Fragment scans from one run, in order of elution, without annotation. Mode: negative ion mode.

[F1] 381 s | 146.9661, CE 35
strong (>30%): 61.9880
medium (5-30%): 68.9954
weak (<5%): 56.9429 58.9586 78.9986 99.0047 102.9484 126.9998

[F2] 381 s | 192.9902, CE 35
strong (>30%): 102.9331 130.9392 152.9962 192.9888
medium (5-30%): 66.9090 68.9955 86.9496 92.9954 101.0744 104.9952 116.9952 128.9959 130.9924 132.9903 144.9904 173.0018
weak (<5%): 129.9271 147.9342

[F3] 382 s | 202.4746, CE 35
strong (>30%): 116.9281 116.9954 140.1158 154.9925 182.9872
medium (5-30%): 83.0539 117.9089

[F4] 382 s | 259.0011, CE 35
strong (>30%): 102.9484 154.9921 174.9981
medium (5-30%): 145.0076 146.9380 170.9868 195.0046 198.9822 221.8417 222.8428 238.9942 259.0009
weak (<5%): 70.9633 75.0708 111.0056 120.9901 132.9904 145.8850 150.9994 192.9886 199.0025 223.8389

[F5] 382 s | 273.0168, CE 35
strong (>30%): 128.9953 149.0013 169.0074
medium (5-30%): 60.9118 83.0501 92.9953 105.0759 116.9954 118.9925 142.9922 144.9906 166.9918 189.0142 192.9911 209.0214 220.8174 233.0027 236.7633

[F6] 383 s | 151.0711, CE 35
strong (>30%): 86.0509 88.0666 106.0771 151.0701
medium (5-30%): 102.9996 130.9945
weak (<5%): 54.9984 75.0050 82.0293 87.0049 90.9987 107.0498 111.0048 138.1247

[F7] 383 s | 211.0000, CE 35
strong (>30%): 104.9953 142.9919 170.9866
medium (5-30%): 92.9953 116.9954 120.9902 143.0107 167.0121 190.9930 210.9996
weak (<5%): 68.9954 80.9954 82.8812 123.0050 130.9919 146.9969 182.9866

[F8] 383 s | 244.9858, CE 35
strong (>30%): 180.9891
medium (5-30%): 68.9954 128.9961 156.9903 176.9968 204.9902 224.9974 244.9872
weak (<5%): 56.9361 102.0204 113.8633 114.9378 114.9998 130.9923 184.9848

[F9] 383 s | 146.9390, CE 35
strong (>30%): 61.9880
medium (5-30%): 58.9586 68.9954
weak (<5%): 56.9429 59.0135 78.9986 102.9484 126.9997

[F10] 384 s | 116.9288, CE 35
strong (>30%): 99.9254 116.9281
medium (5-30%): 73.0292

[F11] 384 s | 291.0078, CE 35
strong (>30%): 116.9954 166.9920 186.9984 207.0045
medium (5-30%): 90.9306 98.0051 125.9393 177.1189 182.9869 210.9820 217.8273 223.0942 227.0109 270.9977 291.0087

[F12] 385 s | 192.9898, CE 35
strong (>30%): 102.9332 130.9392 192.9888
medium (5-30%): 68.9954 104.9957 116.9951 130.9921 132.9901 144.9902 146.9228 152.9965 153.0151 172.9847 173.0024
weak (<5%): 52.0117 53.8921 86.9498 92.9953 119.0870 149.8653 175.0557

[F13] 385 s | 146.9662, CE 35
strong (>30%): 61.9880
medium (5-30%): 58.9586 68.9954
weak (<5%): 56.9429 78.9986 102.9484

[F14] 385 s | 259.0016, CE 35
strong (>30%): 102.9484 154.9921 174.9982
medium (5-30%): 58.9587 111.0057 146.9383 170.9870 195.0045 198.9823 218.9873 238.9929 259.0005
weak (<5%): 57.0156 71.9595 102.8675 145.0073 188.9977 190.9279 192.9884 221.8418

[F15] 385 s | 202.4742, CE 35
strong (>30%): 116.9281 116.9954 182.9872
medium (5-30%): 53.9979 68.8907 70.9937 154.9921 161.9969

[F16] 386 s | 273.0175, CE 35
strong (>30%): 128.9954 149.0015 169.0076
medium (5-30%): 56.0858 78.9421 92.8565 92.9954 116.9953 118.9923 136.9026 142.9921 149.8544 164.9958 189.0141 192.9918 208.9833 209.0201 212.9971 214.9913 232.9839 253.1625 273.0153

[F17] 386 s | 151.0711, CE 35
strong (>30%): 86.0511 88.0667 106.0773 151.0704
medium (5-30%): 102.9997 130.9947
weak (<5%): 54.9954 75.0049 107.0499 109.0402 123.0447 134.1461 137.8341

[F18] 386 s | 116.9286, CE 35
strong (>30%): 99.9254 116.9281
medium (5-30%): 73.0292

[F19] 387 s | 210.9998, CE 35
strong (>30%): 104.9954 142.9921 170.9868 190.9932
medium (5-30%): 92.9955 116.9953 120.9904 130.9922 182.9873 210.9996
weak (<5%): 65.9865 99.0052 138.8833

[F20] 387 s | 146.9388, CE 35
strong (>30%): 61.9880
medium (5-30%): 58.9585 68.9953 102.9484
weak (<5%): 78.9985 99.0046 118.9657

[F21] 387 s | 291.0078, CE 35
strong (>30%): 116.9952 166.9917 186.9981 207.0042
medium (5-30%): 83.9775 92.9956 136.0714 230.9877 238.9766 291.0077

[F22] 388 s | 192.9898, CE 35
strong (>30%): 102.9332 104.9954 130.9392 132.9902 192.9888
medium (5-30%): 60.9095 68.9955 86.9495 114.0110 116.0105 116.9956 133.0287 144.9902 146.1349 152.9963 172.9852

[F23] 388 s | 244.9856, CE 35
strong (>30%): 180.9890
medium (5-30%): 68.9955 128.9958 156.9903 204.9908 224.9974 244.9870
weak (<5%): 57.0211 99.9892 116.9954 140.9956 146.9872 166.8858 168.1819 184.9848

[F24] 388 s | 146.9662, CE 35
strong (>30%): 61.9880
medium (5-30%): 58.9586 68.9954 102.9484
weak (<5%): 56.9429 78.9986

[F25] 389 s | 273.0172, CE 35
strong (>30%): 92.9955 128.9955 149.0019 169.0077
medium (5-30%): 74.0886 86.8873 89.0636 92.9799 106.0279 116.9953 119.0110 142.9924 177.8602 189.0143 192.9908 204.9904 208.9836 212.9972 214.9934 232.9847 233.0031 253.0108 273.0179

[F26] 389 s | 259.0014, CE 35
strong (>30%): 102.9483 154.9920 174.9980 199.1331
medium (5-30%): 58.9585 59.0134 104.9953 115.0564 146.9382 150.9996 170.9870 192.9886 195.0048 197.1540 198.9821 199.0016 221.8411 224.0396 238.9926
weak (<5%): 68.9749

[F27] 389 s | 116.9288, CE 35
strong (>30%): 99.9253 116.9280
medium (5-30%): 73.0291
weak (<5%): 66.9986

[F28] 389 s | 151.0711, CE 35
strong (>30%): 88.0667 106.0772
medium (5-30%): 86.0510 102.9998 130.9945 151.0703
weak (<5%): 53.0732 75.0048 111.0049 133.0594

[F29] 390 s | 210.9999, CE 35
strong (>30%): 104.9953 142.9921 170.9867 190.9930
medium (5-30%): 68.9953 92.9954 116.9952 130.9921 191.0121 210.9995
weak (<5%): 85.0455 106.8547 120.9902

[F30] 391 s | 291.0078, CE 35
strong (>30%): 116.9953 166.9920 186.9984 207.0044
medium (5-30%): 182.9874 227.0115 291.0072
weak (<5%): 82.0311 99.9180 231.0071 242.2554 250.0572 270.9817

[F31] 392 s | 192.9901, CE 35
strong (>30%): 102.9332 104.9954 130.9392 132.9902 152.9962 192.9889
medium (5-30%): 60.0171 66.9986 68.9954 78.9986 86.9495 92.9954 94.9935 116.9953 130.9917 144.9903 148.8996

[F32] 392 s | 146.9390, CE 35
strong (>30%): 61.9880
medium (5-30%): 58.9586 68.9955 102.9485
weak (<5%): 56.9430 59.0135 78.9987 118.9657 126.9996

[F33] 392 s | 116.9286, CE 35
strong (>30%): 99.9255 116.9282
medium (5-30%): 73.0292
weak (<5%): 59.0135 66.9986

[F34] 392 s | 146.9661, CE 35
strong (>30%): 61.9880
medium (5-30%): 58.9585 68.9953 102.9483
weak (<5%): 56.9429 78.9985 126.9997

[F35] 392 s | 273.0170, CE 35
strong (>30%): 92.9954 128.9954 142.9925 149.0016 169.0076 189.0142
medium (5-30%): 68.9954 91.9444 116.9955 118.9928 144.9903 165.8944 166.9921 204.9899 212.9970 232.9838 253.0079

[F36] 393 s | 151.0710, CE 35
strong (>30%): 88.0666 106.0772 151.0703
medium (5-30%): 86.0510 107.0499 130.9947
weak (<5%): 71.9787 82.0296 82.9933 102.9999 110.0702 133.0599

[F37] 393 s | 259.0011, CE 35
strong (>30%): 102.9483 146.9381 154.9921 174.9981
medium (5-30%): 58.9586 67.9333 92.9952 109.8549 115.0226 170.9866 190.9927 192.9892 195.0049 198.9815 198.9997 199.1334 218.9870 220.9828 221.8418 222.8418 238.9935 253.9664 259.0000

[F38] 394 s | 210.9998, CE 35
strong (>30%): 104.9953 142.9920 170.9867 190.9931
medium (5-30%): 92.9953 116.9953 123.0048 130.9917 150.9992 182.9865 210.9993

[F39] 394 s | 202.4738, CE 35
strong (>30%): 116.9280 116.9952 154.9921 182.9869
medium (5-30%): 70.0894 75.9541 117.9286 135.0051 159.8839 163.0014 181.2055 183.0064

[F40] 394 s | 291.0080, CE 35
strong (>30%): 116.9953 166.9920 186.9985 207.0044
medium (5-30%): 182.9870 210.9817 227.0111 230.9886 291.0078
weak (<5%): 92.9955 168.1947 168.9711 202.9926 248.8463 250.9938 270.9999 279.0543

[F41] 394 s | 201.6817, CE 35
strong (>30%): 104.9955 116.9282 132.9902 139.1124 180.9913
medium (5-30%): 92.9954 94.9936 116.9953 140.9959 152.9963 160.9854 161.0016 164.8355 181.0082

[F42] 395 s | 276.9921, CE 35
strong (>30%): 192.9890
medium (5-30%): 212.9953
weak (<5%): 69.9217 117.1457 122.8326 128.9965 153.0155 188.9963 216.9917 236.9973 256.9851

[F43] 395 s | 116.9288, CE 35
strong (>30%): 99.9253 116.9280
medium (5-30%): 73.0291
weak (<5%): 59.0135 66.9986

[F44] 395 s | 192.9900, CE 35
strong (>30%): 102.9332 130.9392 192.9889
medium (5-30%): 104.9955 116.9953 132.9902 144.9902 152.9965 172.9849 173.0029
weak (<5%): 92.9954 140.1483 156.8853

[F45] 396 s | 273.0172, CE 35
strong (>30%): 128.9955 169.0076 232.9845
medium (5-30%): 92.9954 142.9920 149.0015 151.0321 156.0310 166.9918 172.1821 185.0024 189.0142 192.9908 204.9901 209.9683 212.9978 214.9927 233.0040 238.1547 252.9907 273.0157

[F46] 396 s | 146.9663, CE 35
strong (>30%): 61.9881
medium (5-30%): 58.9586 68.9955 102.9485
weak (<5%): 56.9430 99.0048

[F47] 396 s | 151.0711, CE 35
strong (>30%): 86.0509 88.0666 106.0771
medium (5-30%): 130.9948 151.0701
weak (<5%): 51.0770 75.0047 90.9987 107.0501 115.0887

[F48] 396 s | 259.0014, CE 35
strong (>30%): 102.9484 146.9382 154.9921 174.9981
medium (5-30%): 170.9867 171.0047 190.9921 192.9890 194.9861 195.0043 195.9338 198.9823 199.0002 218.9873 221.8416 238.9945 259.0002

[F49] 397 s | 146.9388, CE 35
strong (>30%): 61.9880
medium (5-30%): 58.9586 68.9954 102.9484
weak (<5%): 56.9429 59.0136 78.9986 118.9657 126.9998

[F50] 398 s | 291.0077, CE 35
strong (>30%): 166.9920 186.9984 207.0044
medium (5-30%): 116.9953 210.9822 227.0110 230.9879 250.9944 271.0004 291.0072
weak (<5%): 61.0311 64.0304 182.9865 202.9925 270.9841

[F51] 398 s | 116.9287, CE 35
strong (>30%): 99.9254 116.9281
medium (5-30%): 73.0292
weak (<5%): 66.9986

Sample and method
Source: Homo sapiens
Acquired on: Thermo Orbitrap Fusion Lumos Tribrid
Material: pre-infusion CD19 CAR-T cells
Method: reversed-phase negative mode
Clinical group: leukemia
Sample: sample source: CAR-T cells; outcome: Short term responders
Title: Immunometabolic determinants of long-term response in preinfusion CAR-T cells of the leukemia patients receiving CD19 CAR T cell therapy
